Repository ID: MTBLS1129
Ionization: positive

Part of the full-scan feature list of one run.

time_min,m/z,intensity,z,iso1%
2.49,353.654,4.8e3,2,35
2.49,706.297,4.7e3,2,74
2.49,471.868,4.5e3,3,45
2.49,477.561,2.1e4,3,76
2.49,534.743,6.0e3,2,52
2.49,424.896,3.9e3,3,82
2.50,128.019,2.0e4,-,-
2.50,715.837,8.0e3,2,73
2.50,384.772,4.9e3,2,44
2.50,520.243,3.3e4,3,82
2.50,174.021,1.9e4,1,6
2.50,779.854,1.8e4,2,81
2.50,505.264,1.2e4,3,80
2.50,771.873,1.2e4,2,84
2.50,532.889,7.6e3,3,73
2.50,514.914,7.1e3,3,90
2.50,507.591,5.9e3,3,92
2.50,798.828,5.4e3,2,68
2.50,213.984,4.8e3,-,-
2.51,465.233,9.4e3,-,-
2.51,352.221,9.9e3,-,-
2.51,274.965,4.3e3,-,-
2.52,362.888,2.8e4,-,-
2.52,318.879,1.3e4,-,-
2.52,429.256,1.0e4,-,-
2.52,231.908,8.1e3,-,-
2.52,88.022,7.3e3,-,-
2.52,120.081,6.9e3,-,-
2.52,100.112,5.1e3,-,-
2.52,216.954,4.1e3,-,-
2.52,364.185,5.9e3,-,-
2.52,236.073,4.0e3,-,-
2.53,585.374,1.3e4,1,28
2.53,272.933,7.9e3,-,-
2.53,589.316,4.4e3,1,25
2.54,392.925,3.2e4,-,-
2.54,784.344,1.9e4,2,74
2.54,535.882,1.5e4,3,87
2.54,517.908,1.5e4,3,81
2.54,776.359,1.1e4,2,84
2.54,402.163,8.3e3,2,33
2.54,803.316,7.1e3,2,84
2.54,530.556,6.8e3,3,90
2.54,402.413,6.6e3,-,-
2.54,490.209,6.5e3,3,79
2.54,488.282,6.4e3,1,23
2.54,548.531,6.3e3,3,76
2.54,795.331,6.2e3,2,86
2.54,617.323,6.1e3,1,34
2.54,388.679,5.9e3,2,80
2.54,388.931,5.5e3,-,-
2.54,517.773,5.3e3,-,-
2.54,528.556,5.1e3,3,57
2.54,393.427,5.0e3,-,-
2.54,512.248,4.8e3,-,-
2.54,417.244,4.4e3,-,-
2.54,543.207,4.2e3,3,83
2.54,521.733,4.1e3,2,55
2.54,437.753,7.1e3,2,49
2.54,388.685,6.3e3,-,-
2.54,388.935,5.4e3,-,-
2.54,456.726,4.7e3,-,-
2.54,295.126,4.6e3,-,-
2.55,594.804,2.1e4,2,63
2.55,820.902,8.9e3,2,89
2.55,409.522,8.6e3,3,63
2.55,560.253,7.0e3,3,85
2.55,613.778,5.4e3,2,60
2.55,521.267,5.0e3,-,-
2.55,263.138,4.4e3,-,-
2.56,349.184,2.9e4,1,12
2.56,344.227,1.2e4,1,15
2.56,130.158,6.8e3,-,-
2.56,460.924,6.8e3,3,74
2.56,327.200,1.7e4,-,-
2.56,471.220,4.3e3,2,53
2.57,481.222,1.4e4,2,46
2.57,359.152,5.7e3,3,57
2.57,147.090,5.1e3,-,-
2.58,519.249,2.5e4,2,53
2.58,566.734,1.2e4,2,53
2.58,558.749,5.6e3,2,62
2.58,538.224,4.1e3,2,56
2.58,577.723,3.9e3,-,-
2.58,378.159,1.9e4,3,56
2.58,463.910,8.4e3,3,62
2.58,390.807,4.3e3,3,53
2.58,585.706,4.0e3,2,50
2.59,491.751,1.1e4,2,53
2.59,358.197,7.2e3,-,-
2.60,401.837,1.2e4,3,58
2.60,602.251,6.4e3,2,59
2.60,471.596,5.7e3,3,67
2.60,246.170,5.3e3,-,-
2.60,459.988,4.4e3,2,49
2.60,460.239,4.1e3,-,-
2.60,461.268,9.8e3,2,44
2.60,272.936,8.0e3,-,-
2.61,456.233,7.6e3,2,40
2.61,394.852,5.7e3,3,53
2.61,554.762,5.6e3,2,55
2.61,709.936,1.5e4,-,-
2.61,710.078,1.4e4,-,-
2.61,710.223,1.3e4,-,-
2.61,709.792,1.0e4,-,-
2.61,827.923,8.9e3,3,126
2.61,828.422,8.3e3,-,-
2.61,710.367,6.5e3,-,-
2.61,621.445,5.8e3,-,-
2.61,621.318,5.5e3,-,-
2.61,993.504,4.6e3,-,-
2.61,993.704,4.5e3,-,-
2.61,621.197,4.1e3,-,-
2.61,709.649,4.1e3,1,46
2.62,671.779,2.0e4,2,63
2.62,828.090,1.1e4,-,-
2.62,460.838,9.8e3,-,-
2.62,663.794,8.8e3,2,69
2.62,516.289,8.1e3,2,57
2.62,690.753,6.3e3,2,74
2.62,653.066,5.4e3,-,-
2.62,443.195,5.3e3,3,65
2.62,682.765,4.8e3,2,81
2.62,435.540,4.2e3,3,58
2.62,399.520,5.5e3,3,71
2.63,605.331,1.3e4,2,58
2.63,403.891,8.6e3,3,63
2.63,663.377,4.8e3,-,-
2.63,575.340,1.5e4,2,59
2.63,442.590,1.5e4,3,65
2.63,608.307,7.5e3,2,57
2.64,383.896,1.9e4,3,66
2.64,586.331,6.9e3,2,61
2.64,733.847,5.0e3,2,68
2.65,725.399,1.1e4,2,83
2.65,363.206,9.0e3,2,39
2.65,483.936,8.9e3,3,89
2.65,190.089,4.5e3,-,-
2.65,363.455,7.6e3,-,-
2.66,458.255,5.7e3,2,45
2.66,538.945,4.1e3,3,84
2.67,393.209,1.8e4,1,14
2.67,388.253,1.8e4,1,19
2.67,371.227,8.2e3,-,-
2.68,519.766,1.1e4,2,54
2.69,687.317,9.5e3,2,72
2.69,377.144,4.3e3,-,-
2.69,336.194,4.2e3,-,-
2.69,215.125,1.2e4,-,-
2.69,468.757,4.7e3,2,42
2.69,387.156,4.7e3,-,-
2.69,413.455,4.1e3,2,73
2.69,469.009,4.1e3,-,-
2.70,417.449,3.1e4,2,45
2.70,556.265,2.7e4,3,85
2.70,417.700,2.5e4,-,-
2.70,537.612,1.3e4,3,82
2.70,617.363,1.2e4,1,29
2.70,672.352,1.1e4,2,68
2.70,833.891,8.6e3,2,78
2.70,568.913,7.4e3,3,73
2.70,433.193,7.1e3,3,64
2.70,418.202,5.5e3,-,-
2.70,409.721,5.3e3,2,32
2.70,550.938,5.1e3,3,106
2.70,578.313,4.9e3,-,-
2.70,413.707,4.3e3,2,45
2.70,426.940,4.1e3,-,-
2.70,605.309,4.0e3,-,-
2.70,825.904,4.0e3,2,104
2.70,512.607,4.4e3,3,81
2.70,409.217,4.0e3,1,42
2.70,575.300,4.0e3,3,82
2.71,147.091,1.3e4,1,13
2.71,373.842,5.3e3,3,57
2.71,330.201,5.2e3,-,-
2.71,560.261,4.4e3,2,66
2.71,777.883,9.1e3,2,50
2.71,777.634,5.6e3,2,131
2.71,758.771,4.9e3,-,-
2.71,759.172,4.5e3,-,-
2.71,393.757,4.3e3,2,53
2.72,437.864,7.3e3,3,72
2.72,758.972,5.2e3,-,-
2.73,573.305,1.7e4,2,56
2.73,465.921,7.3e3,3,71
2.73,698.377,6.8e3,2,71
2.73,546.292,5.5e3,2,73
2.73,583.700,3.9e3,-,-
2.74,622.798,8.2e3,2,60
2.74,320.723,5.1e3,2,47
2.74,491.934,4.4e3,3,81
2.74,524.609,4.0e3,3,67
2.74,394.876,1.1e4,3,73
2.74,591.808,6.7e3,2,65
2.74,282.903,3.9e3,-,-
2.75,413.882,5.4e3,3,57
2.75,432.279,2.3e4,1,16
2.75,437.235,1.7e4,1,16
2.75,447.565,1.6e4,3,67
2.75,400.583,1.5e4,3,55
2.75,670.840,6.6e3,2,72
2.75,415.254,5.3e3,-,-
2.75,460.214,4.0e3,3,66
2.76,278.119,8.2e3,-,-
2.76,588.266,4.3e3,2,56
2.76,263.138,1.1e4,-,-
2.76,300.199,8.8e3,2,32
2.76,600.384,8.8e3,-,-
2.76,365.864,7.5e3,3,60
2.76,548.292,6.9e3,2,63
2.76,384.753,4.0e3,2,50
2.77,599.389,2.5e4,-,-
2.77,343.131,2.1e4,-,-
2.77,343.539,1.8e4,3,60
2.77,525.867,1.1e4,-,-
2.77,514.803,9.8e3,2,52
2.77,525.666,8.7e3,-,-
2.77,526.066,8.5e3,-,-
2.77,657.081,7.8e3,2,59
2.77,418.554,6.3e3,3,57
2.77,656.830,5.5e3,2,117
2.77,360.236,5.4e3,-,-
2.77,526.267,5.3e3,-,-
2.78,257.975,8.8e3,-,-
2.78,507.935,4.9e3,3,84
2.78,397.227,3.5e4,2,45
2.78,544.628,1.2e4,3,79
2.78,416.200,5.7e3,2,44
2.78,536.788,5.1e3,-,-
2.78,793.447,4.7e3,1,39
2.79,249.223,8.0e3,-,-
2.79,356.686,5.5e3,-,-
2.79,816.438,4.1e3,2,71
2.79,442.927,9.7e3,-,-
2.79,663.885,5.3e3,-,-
2.79,521.569,4.5e3,3,84
2.79,106.085,4.1e3,-,-
2.79,770.861,3.9e3,-,-
2.80,706.395,4.3e3,-,-
2.80,664.395,4.4e3,2,74
2.81,443.269,1.3e4,3,66
2.81,501.284,1.3e4,2,54
2.81,462.254,1.1e4,-,-
2.81,447.599,5.4e3,3,70
2.82,433.981,1.9e4,2,43
2.82,434.232,1.7e4,-,-
2.82,429.729,7.4e3,-,-
2.82,469.258,6.4e3,2,45
2.82,866.955,5.9e3,2,101
2.82,443.469,4.2e3,2,60
2.83,272.936,8.7e3,-,-
2.83,429.478,7.8e3,2,50
2.83,590.955,7.5e3,3,98
2.83,443.720,4.4e3,-,-
2.83,521.781,7.9e3,2,52
2.84,476.305,1.7e4,1,21
2.84,481.262,9.0e3,1,23
2.84,498.944,9.2e3,3,80
2.84,747.912,5.8e3,1,34
2.84,670.319,4.7e3,2,77
2.85,272.933,9.0e3,-,-
2.87,500.190,8.3e3,2,51
2.87,961.426,7.4e3,-,-
2.87,629.848,5.9e3,2,64
2.87,481.218,5.4e3,2,44
2.87,470.252,4.5e3,-,-
2.87,333.796,4.0e3,3,54
2.88,469.750,2.0e4,-,-
2.88,469.501,1.9e4,2,56
2.88,625.663,1.1e4,3,105
2.88,322.352,5.9e3,-,-
2.88,322.554,5.1e3,-,-
2.88,412.174,5.1e3,2,44
2.88,501.604,4.9e3,3,82
2.88,416.228,4.2e3,-,-
2.89,474.908,3.6e4,3,78
2.89,402.687,3.4e4,2,41
2.89,402.940,3.1e4,-,-
2.89,539.777,2.4e4,2,57
2.89,360.186,2.4e4,3,58
2.89,804.369,1.7e4,2,80
2.89,531.792,1.4e4,2,57
2.89,521.037,1.2e4,-,-
2.89,549.230,9.8e3,3,92
2.89,796.382,8.5e3,2,96
2.89,823.339,7.0e3,2,85
2.89,531.255,7.0e3,3,93
2.89,558.749,6.8e3,2,52
2.89,566.037,6.2e3,-,-
2.89,550.765,5.8e3,2,63
2.89,698.371,5.5e3,-,-
2.89,403.441,5.3e3,-,-
2.89,815.352,5.3e3,2,94
2.89,398.694,5.2e3,2,63
2.89,442.559,5.1e3,3,74
2.89,565.785,4.9e3,2,88
2.89,398.943,4.7e3,2,39
2.89,412.424,4.6e3,-,-
2.89,663.333,4.4e3,2,71
2.89,886.520,8.8e3,1,43
2.89,452.278,4.5e3,2,44
2.89,663.339,4.2e3,1,52
2.90,562.625,4.9e3,3,89
2.91,520.332,1.1e4,-,-
2.91,407.457,3.9e3,2,48
2.92,272.933,9.3e3,-,-
2.92,583.544,6.5e3,2,77
2.92,583.796,1.0e4,2,43
2.92,494.277,4.4e3,2,55
2.93,572.814,1.1e4,2,52
2.93,394.860,4.3e3,3,42
2.93,591.786,4.2e3,2,59
2.93,471.259,2.1e4,-,-
2.93,471.009,1.6e4,2,59
2.93,627.674,9.0e3,3,105
2.93,471.761,5.2e3,-,-
2.93,456.212,4.4e3,2,48
2.93,873.463,4.1e3,-,-
2.94,564.319,3.6e4,2,59
2.94,532.618,1.6e4,3,87
2.94,389.196,5.3e3,3,68
2.94,583.290,4.1e3,-,-
2.94,528.790,9.4e3,2,62
2.95,400.242,2.6e4,3,66
2.95,610.846,1.7e4,2,65
2.95,514.804,9.8e3,2,67
2.95,621.839,5.7e3,2,68
2.95,618.824,5.6e3,2,72
2.95,441.269,5.1e3,-,-
2.96,671.813,2.9e4,2,73
2.96,460.860,1.1e4,3,82
2.96,345.896,7.3e3,2,30
2.96,690.784,6.1e3,2,73
2.96,412.881,5.4e3,3,57
2.96,346.147,4.6e3,-,-
2.96,598.775,4.4e3,2,69
2.96,571.326,1.8e4,2,51
2.97,441.507,4.1e3,2,46
2.97,257.975,8.8e3,-,-
2.98,606.846,1.4e4,2,59
2.98,381.845,6.8e3,3,61
2.99,257.979,8.6e3,-,-
2.99,441.295,8.0e3,2,53
3.00,459.481,2.4e4,-,-
3.00,459.228,2.3e4,2,55
3.00,611.970,1.2e4,3,108
3.00,459.981,5.1e3,-,-
3.00,664.663,9.9e3,3,109
3.00,405.524,5.6e3,3,65
3.01,436.752,1.8e4,2,84
3.01,183.184,4.7e3,-,-
3.01,654.865,3.9e3,2,72
3.01,265.223,1.5e4,2,37
3.02,362.888,2.7e4,-,-
3.02,198.939,1.4e4,-,-
3.02,318.877,1.2e4,-,-
3.02,188.919,1.1e4,-,-
3.02,280.097,8.0e3,-,-
3.02,88.022,6.6e3,-,-
3.02,608.789,6.4e3,-,-
3.02,100.112,5.6e3,-,-
3.02,216.950,3.9e3,-,-
3.02,552.293,4.1e3,1,47
3.03,541.285,7.1e3,2,54
3.03,608.386,5.6e3,1,27
3.04,425.202,4.4e3,-,-
3.04,553.951,2.6e4,3,85
3.04,830.420,8.4e3,2,86
3.04,547.771,6.8e3,2,75
3.04,566.599,6.1e3,3,83
3.05,274.137,4.7e3,2,32
3.06,643.321,5.1e3,3,74
3.06,520.268,9.1e3,3,88
3.06,524.940,4.0e3,3,85
3.07,540.041,4.4e3,-,-
3.08,118.122,6.4e3,-,-
3.08,633.824,4.1e3,2,59
3.08,721.346,1.0e4,2,84
3.08,817.935,8.6e3,2,81
3.08,588.871,8.4e3,2,67
3.08,558.275,7.6e3,3,87
3.08,558.608,7.2e3,3,55
3.08,505.770,6.8e3,2,53
3.09,481.234,2.7e4,3,77
3.09,627.645,9.6e3,3,95
3.09,505.764,7.1e3,2,51
3.09,493.882,4.7e3,3,82
3.09,556.989,1.1e4,3,87
3.09,491.256,4.0e3,3,74
3.10,326.067,4.0e3,-,-
3.11,257.975,8.0e3,-,-
3.11,167.548,3.9e3,-,-
3.11,590.819,1.3e4,2,63
3.12,548.052,7.0e3,-,-
3.12,547.800,5.6e3,2,91
3.12,243.206,3.0e4,1,14
3.12,651.325,1.0e4,3,116
3.12,472.271,5.5e3,-,-
3.13,489.734,1.5e4,2,50
